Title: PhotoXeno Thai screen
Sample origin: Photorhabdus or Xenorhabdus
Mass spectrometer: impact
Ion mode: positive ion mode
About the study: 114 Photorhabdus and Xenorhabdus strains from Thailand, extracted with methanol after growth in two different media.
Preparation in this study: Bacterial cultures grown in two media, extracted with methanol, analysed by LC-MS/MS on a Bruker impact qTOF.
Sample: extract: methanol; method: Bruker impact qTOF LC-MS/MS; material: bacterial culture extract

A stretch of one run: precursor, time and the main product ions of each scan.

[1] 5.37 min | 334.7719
strong (>30%): 100.111 114.090 128.106 142.086 156.101 202.191 227.175
medium (5-30%): 101.114 129.109 143.089 185.164 199.180 210.148 234.183 241.191 315.275 329.291 334.775

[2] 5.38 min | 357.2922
strong (>30%): 100.111 114.091 128.106
medium (5-30%): 101.114 104.052 120.080 124.112 129.103 133.085 142.086 156.101 158.100 169.134 172.115 217.137 245.132 343.281
weak (<5%): 199.180

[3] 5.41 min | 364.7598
strong (>30%): 100.111 357.297
medium (5-30%): 101.114 114.090 118.067 128.106 142.086 156.101 217.137 230.197 231.152 245.132 259.147 358.300 364.764

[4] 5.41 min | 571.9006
strong (>30%): 571.906
medium (5-30%): 129.101 539.908 540.409
weak (<5%): 98.058 257.197 282.242 364.764 385.292 458.812 507.859 513.386 530.903 531.397 540.910 562.902 563.400 563.899

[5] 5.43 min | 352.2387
strong (>30%): 100.111 142.086 199.180 227.176 340.260 348.778
medium (5-30%): 101.114 114.090 128.106 156.101 185.164 213.161 244.213 326.245 341.263 343.281 349.279 349.781

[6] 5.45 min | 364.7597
strong (>30%): 100.111
medium (5-30%): 101.114 114.090 118.068 128.106 129.102 142.086 156.101 217.137 231.152 245.132 259.147 343.281 357.297 358.216 364.764

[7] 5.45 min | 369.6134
strong (>30%): 100.111 129.102 257.197 294.892 363.947 364.280 365.767 366.270
medium (5-30%): 95.084 101.113 109.100 142.085 156.101 295.227 310.274 343.281 357.297 357.940

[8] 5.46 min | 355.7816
strong (>30%): 100.111 128.106 156.101
medium (5-30%): 101.114 114.091 199.180 227.175 230.197 241.191 354.275 355.786
weak (<5%): 213.171 340.270

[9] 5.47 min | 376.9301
strong (>30%): 100.111 129.101 376.935
medium (5-30%): 104.051 156.102 231.152 257.197 347.769 349.932 354.270 355.936 357.296 369.933 370.267 370.932 371.265 372.231 375.256

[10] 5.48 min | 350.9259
strong (>30%): 100.111 156.101
medium (5-30%): 114.091 128.106 142.086 199.180 227.175 230.197 241.191 340.265 343.281
weak (<5%): 348.778

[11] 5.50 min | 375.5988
strong (>30%): 100.111
medium (5-30%): 101.114 114.091 128.106 129.102 142.086 156.101 188.176 199.180 227.176 241.191 262.170 340.260 354.275 357.296 370.932 371.772 372.274

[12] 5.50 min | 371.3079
strong (>30%): 100.111 128.106 129.101
medium (5-30%): 95.084 104.052 109.100 114.091 156.101 257.197 262.170

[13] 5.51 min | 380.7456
strong (>30%): 100.111
medium (5-30%): 101.114 114.091 118.067 128.106 129.101 133.085 142.085 156.101 199.181 202.191 227.175 340.260 341.783 342.284 354.274 357.297 376.263

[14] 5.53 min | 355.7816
strong (>30%): 100.111 114.090 128.106 156.101
medium (5-30%): 101.114 142.086 199.180 227.176 241.191 244.213 340.260 354.276 355.786
weak (<5%): 213.196

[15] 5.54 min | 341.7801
strong (>30%): 100.111 128.106 156.101
medium (5-30%): 101.114 114.091 199.180 202.191 224.164 227.175 241.191 329.291 341.783
weak (<5%): 129.109 157.105 185.165 213.196

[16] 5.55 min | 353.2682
strong (>30%): 100.111 114.090 128.106 142.085 156.101
medium (5-30%): 101.114 199.180 227.176 241.191 244.213 340.261
weak (<5%): 213.196

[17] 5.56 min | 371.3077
strong (>30%): 100.111 128.106
medium (5-30%): 101.113 114.091 129.102 156.101
weak (<5%): 199.180

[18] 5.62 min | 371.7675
strong (>30%): 100.111
medium (5-30%): 101.114 128.106 156.101 231.153 259.147 357.297 371.772
weak (<5%): 118.068

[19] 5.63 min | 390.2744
strong (>30%): 390.278
medium (5-30%): 100.111 129.102 362.943 368.946 369.280 384.275 385.291 386.777
weak (<5%): 306.209 355.786 363.276 364.946 371.313 384.941 385.793 387.279 387.759

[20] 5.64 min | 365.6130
strong (>30%): 100.111
medium (5-30%): 101.114 128.106 129.102 156.101 241.191 357.297 358.299 358.943 359.947 362.794 363.295 363.796
weak (<5%): 213.196 257.197 259.147 290.220 359.276

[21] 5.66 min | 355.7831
strong (>30%): 100.111
medium (5-30%): 101.114 114.090 128.106 142.086 156.101 185.165 199.180 227.177 241.191 244.213 340.260 354.277
weak (<5%): 355.786

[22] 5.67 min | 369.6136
strong (>30%): 100.111
medium (5-30%): 101.114 118.068 128.106 156.101 217.137 231.152 245.132 259.147 357.297
weak (<5%): 142.086 244.213

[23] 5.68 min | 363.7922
strong (>30%): 100.111
medium (5-30%): 101.114 128.106 156.101 241.191 357.297
weak (<5%): 213.196

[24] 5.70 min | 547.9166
strong (>30%): 362.793 547.922
medium (5-30%): 100.111 129.102 133.084 245.186 257.198 354.277 363.296 371.310 378.283 385.292 434.826 538.411
weak (<5%): 363.795 371.770 498.412 537.911

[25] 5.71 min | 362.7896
strong (>30%): 100.111 128.106 156.101
medium (5-30%): 101.114 199.180 227.178 241.191 244.213 354.276 362.794
weak (<5%): 213.196 357.297

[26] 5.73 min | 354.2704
strong (>30%): 100.111
medium (5-30%): 101.114 114.090 128.106 142.086 156.102 199.181 227.184
weak (<5%): 244.213

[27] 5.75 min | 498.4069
strong (>30%): 100.111 174.088 494.260 495.264
medium (5-30%): 98.070 128.081 128.106 129.102 130.096 154.122 156.076 156.101 240.134 268.128 362.793 371.312 496.266 498.413

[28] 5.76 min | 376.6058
strong (>30%): 100.111 374.290
medium (5-30%): 101.114 104.052 128.106 129.102 142.086 156.101 241.190 257.197 357.297 358.299 368.289 370.272 370.937 372.774 373.275 374.957

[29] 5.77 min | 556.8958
strong (>30%): 554.931 556.902
medium (5-30%): 129.102 257.197 385.292 553.923 554.424
weak (<5%): 312.290 362.794

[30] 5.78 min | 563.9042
strong (>30%): 560.931 561.432 563.909
medium (5-30%): 129.101 257.198 362.794 385.292 561.934
weak (<5%): 104.052 363.294 554.932

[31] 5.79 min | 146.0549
strong (>30%): 103.053
medium (5-30%): 96.002 99.998 102.045 104.056 105.044 106.035 130.064 131.050 132.044 133.078
weak (<5%): 107.082 116.057 124.986 128.058 134.918 135.113 144.080

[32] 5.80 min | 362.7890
strong (>30%): 100.111
medium (5-30%): 101.114 114.091 128.106 156.101 199.180 227.178 241.191 354.276 357.297 362.794
weak (<5%): 142.086 213.196 244.213

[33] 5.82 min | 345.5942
strong (>30%): 100.111
medium (5-30%): 101.114 128.107 156.101 202.191 213.196 224.164 241.191 329.290 330.259 330.760 338.772
weak (<5%): 129.102 205.097 248.200

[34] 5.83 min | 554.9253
strong (>30%): 554.931
medium (5-30%): 129.102 385.292
weak (<5%): 130.104 257.197 312.290 385.794 386.295 441.835 490.883 491.386 513.388 545.925 546.421 546.922

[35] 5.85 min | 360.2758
strong (>30%): 100.111
medium (5-30%): 101.114 128.106 156.101 199.180 241.191 354.276 357.297
weak (<5%): 213.196 227.179 244.213

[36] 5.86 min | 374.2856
strong (>30%): 100.111 370.290 370.958 371.312
medium (5-30%): 118.067 128.106 129.102 156.101 231.152 257.197 259.147 364.286 364.954 372.315 374.290
weak (<5%): 241.191 294.892 368.288

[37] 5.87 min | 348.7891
strong (>30%): 100.111
medium (5-30%): 95.083 101.112 109.101 114.090 120.080 123.116 128.106 129.102 142.086 156.101 202.191 241.191 257.197 348.790
weak (<5%): 330.258 340.259 343.281

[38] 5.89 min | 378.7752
strong (>30%): 100.111
medium (5-30%): 101.114 118.068 128.106 156.101 231.152 259.147 371.312 378.780
weak (<5%): 372.315

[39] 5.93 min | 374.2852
strong (>30%): 100.111 371.312
medium (5-30%): 128.106 156.101 231.152 259.147 374.290
weak (<5%): 101.114 370.291 372.315

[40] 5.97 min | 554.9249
strong (>30%): 554.930
medium (5-30%): 129.101 133.085
weak (<5%): 100.110 144.076 177.112 257.197 312.289 365.952 369.801 378.283 379.282 384.947 385.290 413.182 544.921 546.421 551.303

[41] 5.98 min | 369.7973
strong (>30%): 100.111
medium (5-30%): 101.114 128.106 156.101 213.196 241.191 368.290 369.802

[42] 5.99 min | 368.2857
strong (>30%): 100.111
medium (5-30%): 101.114 128.106 156.101 213.196 241.191 368.290

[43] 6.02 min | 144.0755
strong (>30%): 115.053 117.057 117.068
medium (5-30%): 103.053 116.058 118.063 127.053 128.049 142.064

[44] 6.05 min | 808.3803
strong (>30%): 129.101 133.085 413.182 445.810 452.819 512.250 576.916 577.417 577.919
medium (5-30%): 177.113 215.141 245.185 279.137 385.292 431.190 530.260 547.924 743.399

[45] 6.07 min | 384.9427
strong (>30%): 384.947
medium (5-30%): 104.052 129.101 378.943 379.277 380.944
weak (<5%): 95.085 100.111 109.100 189.123 252.232 257.198 300.878 301.213 376.780 377.279 379.943 381.279

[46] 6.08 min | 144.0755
strong (>30%): 115.053 117.057 117.067 144.079
medium (5-30%): 102.045 103.054 116.058 118.061 127.054 128.049 142.064
weak (<5%): 129.054

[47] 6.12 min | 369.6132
strong (>30%): 100.111
medium (5-30%): 101.114 128.106 129.102 156.101 213.196 241.190

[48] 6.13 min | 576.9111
strong (>30%): 576.916
medium (5-30%): 129.102 133.085 177.112 257.197 378.962 379.295 385.290 567.935 568.438 573.930 574.932
weak (<5%): 124.079 155.099 221.137 569.908 573.379 573.427

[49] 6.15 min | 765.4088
strong (>30%): 133.085 177.112 567.939 568.441 585.921 586.424 765.414
medium (5-30%): 131.070 134.090 221.138 265.166 283.175 371.227 375.201 415.253 568.940 586.922 761.458

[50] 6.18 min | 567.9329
strong (>30%): 567.938
medium (5-30%): 129.101 385.292
weak (<5%): 133.085 177.112 257.197 338.305 340.260 378.961 379.295 385.793 386.294 441.832 503.890 513.387 558.933 559.430 559.930

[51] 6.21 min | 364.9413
strong (>30%): 100.111 129.102
medium (5-30%): 95.084 104.052 128.107 131.085 131.117 156.101 157.065 213.197 218.118 233.132 241.191 257.197 347.197 354.274 362.793 363.294

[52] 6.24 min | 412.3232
strong (>30%): 100.111 199.181 412.328
medium (5-30%): 101.113 114.091 128.106 129.102 142.086 156.102 227.175 241.191 340.261 354.275 355.278 357.297 374.291 378.960 408.954

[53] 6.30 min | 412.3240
strong (>30%): 100.111 128.106 156.102 199.180 354.275
medium (5-30%): 101.114 114.091 120.080 129.102 142.086 227.175 241.191 299.244 340.260 343.281 355.278 357.297 412.328

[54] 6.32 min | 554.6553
strong (>30%): 133.085 177.112 345.176 374.289 428.836 429.335 551.813
medium (5-30%): 100.110 113.058 129.100 144.077 375.295 378.960 379.295 427.826 546.423 552.321 552.912

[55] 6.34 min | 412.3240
strong (>30%): 100.111 128.106 156.101 199.180 227.176 340.259 354.275 412.328
medium (5-30%): 101.114 114.090 129.102 142.086 213.196 228.179 241.191 299.244 341.263 357.297

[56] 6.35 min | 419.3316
strong (>30%): 100.111 419.336
medium (5-30%): 101.113 128.106 129.102 156.101 199.180 213.196 224.164 227.175 241.191 340.259 354.275 368.290 371.312
weak (<5%): 149.023

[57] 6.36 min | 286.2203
strong (>30%): 129.102
medium (5-30%): 95.084 101.106 109.100 130.104 222.160 240.170 257.197 266.203 280.222
weak (<5%): 104.052 107.084 147.113 275.207

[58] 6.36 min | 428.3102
strong (>30%): 100.111
medium (5-30%): 101.113 104.052 114.091 118.067 128.106 129.102 142.085 156.101 231.152 245.132 257.197 259.147 357.297 372.231 428.314
weak (<5%): 340.261 386.246

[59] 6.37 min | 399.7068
strong (>30%): 100.111 129.102 156.101 174.092 281.161 304.172
medium (5-30%): 128.106 129.069 157.065 202.191 210.112 241.190 287.146 340.259 354.274 368.289 374.290 399.711

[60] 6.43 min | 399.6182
strong (>30%): 129.101 281.161 372.286 374.289 378.288 378.959 385.292 385.794 393.952 394.285
medium (5-30%): 95.084 100.111 257.198 284.876 306.209 340.258 376.780 380.936

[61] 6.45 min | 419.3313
strong (>30%): 100.111 156.101
medium (5-30%): 101.114 114.090 128.106 129.102 199.180 213.196 227.176 241.190 354.275 355.277 357.296 368.290 419.336
weak (<5%): 371.313

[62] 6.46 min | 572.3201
strong (>30%): 104.052 129.101 187.108 288.137 329.182 428.251 568.931 569.430 572.326
medium (5-30%): 157.096 243.116 258.145 330.184 401.221 494.281 541.331 567.937 568.440

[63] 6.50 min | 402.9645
strong (>30%): 100.111 156.101 399.957 400.291
medium (5-30%): 128.106 129.102 202.191 241.191 304.742 354.275 368.289 374.290 374.960 378.289 378.960 385.292 393.951 399.289

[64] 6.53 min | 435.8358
strong (>30%): 435.841
medium (5-30%): 100.111 128.106 129.101 147.112 156.101 257.197 275.207 312.290 426.836 427.336
weak (<5%): 130.086 231.152 259.148 322.745 386.247 403.302 427.837

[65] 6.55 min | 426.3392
strong (>30%): 100.111
medium (5-30%): 101.114 128.106 129.102 156.101 213.196 241.190 354.274 371.312 426.343

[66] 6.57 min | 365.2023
strong (>30%): 100.111 129.069 129.101 157.065
medium (5-30%): 95.085 114.090 115.054 128.106 130.073 131.084 131.117 132.080 133.064 156.101 174.092 175.075 218.117 304.153

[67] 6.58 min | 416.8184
strong (>30%): 100.111 128.106 156.101 199.180 227.175 340.259 354.275
medium (5-30%): 114.091 129.103 142.086 157.105 213.195 241.191 306.252 341.263 357.297 368.290 371.312

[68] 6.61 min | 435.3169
strong (>30%): 100.111
medium (5-30%): 101.113 128.106 129.102 156.101 231.152 259.147 371.312 372.231 386.247 426.836 435.323
weak (<5%): 142.085 217.137 245.132 257.196

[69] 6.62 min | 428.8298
strong (>30%): 100.111 428.833
medium (5-30%): 101.114 128.106 129.102 156.101 213.196 241.191 243.182 275.207 312.289 368.290 419.829 426.345
weak (<5%): 147.113 420.329

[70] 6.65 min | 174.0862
strong (>30%): 130.064 144.044 159.068
medium (5-30%): 116.049 131.070 145.047
weak (<5%): 160.071

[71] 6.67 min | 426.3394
strong (>30%): 100.111
medium (5-30%): 101.114 128.106 156.101 213.196 241.191 368.290 426.344
weak (<5%): 129.102

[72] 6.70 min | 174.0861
strong (>30%): 130.064 144.044 159.068
medium (5-30%): 116.049 131.071 145.047
weak (<5%): 160.071

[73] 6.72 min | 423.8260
strong (>30%): 100.111 156.101
medium (5-30%): 101.114 128.106 199.180 213.196 227.176 241.191 354.275 355.278 368.290 371.313
weak (<5%): 114.090 129.103

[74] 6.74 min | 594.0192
strong (>30%): 124.080 133.085 155.099 177.112 199.125 221.138 354.275 457.827
medium (5-30%): 102.067 146.093 243.152 265.165 340.259 379.969 458.328 568.941 590.925 591.932
